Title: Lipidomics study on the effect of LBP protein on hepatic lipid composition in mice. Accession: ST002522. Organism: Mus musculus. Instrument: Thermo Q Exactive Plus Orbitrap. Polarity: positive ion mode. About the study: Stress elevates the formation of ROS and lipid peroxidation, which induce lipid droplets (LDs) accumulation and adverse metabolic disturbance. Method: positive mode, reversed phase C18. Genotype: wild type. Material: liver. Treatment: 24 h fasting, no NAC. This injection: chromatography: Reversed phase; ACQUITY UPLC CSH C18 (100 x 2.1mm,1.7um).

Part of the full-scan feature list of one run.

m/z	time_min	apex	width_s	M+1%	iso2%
766.5326	14.51	5.4e5	4	-	-
839.6585	14.53	1.2e7	7	-	-
936.7629	14.53	1.1e7	7	62	-
833.5828	14.53	1.0e7	7	62	20
577.4241	14.53	5.0e6	6	48	-
853.6799	14.53	4.0e6	6	-	-
868.7160	14.53	3.9e6	7	66	28
882.7314	14.53	2.7e6	6	68	40
896.7422	14.53	2.4e6	11	74	-
763.6004	14.53	2.3e6	6	-	-
373.2366	14.53	2.3e6	7	-	-
781.6119	14.53	1.8e6	6	55	-
259.2415	14.53	1.6e6	6	-	-
387.2520	14.53	1.5e6	7	-	-
727.5650	14.53	1.5e6	6	48	-
808.6993	14.53	1.4e6	6	-	-
800.6755	14.53	1.2e6	15	64	-
319.1896	14.53	1.2e6	5	-	-
549.3930	14.53	1.2e6	6	-	-
251.1272	14.53	1.1e6	7	-	-
217.1947	14.53	9.0e5	9	-	-
589.4251	14.53	8.8e5	8	-	-
210.4193	14.53	7.7e5	7	-	-
1020.8571	14.53	7.7e5	9	-	-
1204.7742	14.53	6.5e5	30	68	-
203.1604	14.54	1.3e7	6	18	-
855.6824	14.54	1.3e7	6	51	18
467.3150	14.54	8.4e6	6	21	-
203.4111	14.54	8.1e6	6	-	-
645.4875	14.54	7.3e6	6	48	13
535.3775	14.54	7.1e6	6	42	-
203.1665	14.54	6.7e6	6	17	-
713.5495	14.54	6.6e6	7	46	15
603.4404	14.54	6.5e6	6	47	-
523.3777	14.54	5.5e6	6	25	-
509.3619	14.54	5.1e6	6	32	-
399.2522	14.54	5.0e6	6	38	-
441.2992	14.54	4.6e6	6	33	-
455.3149	14.54	4.5e6	6	25	-
203.4172	14.54	4.0e6	6	-	-
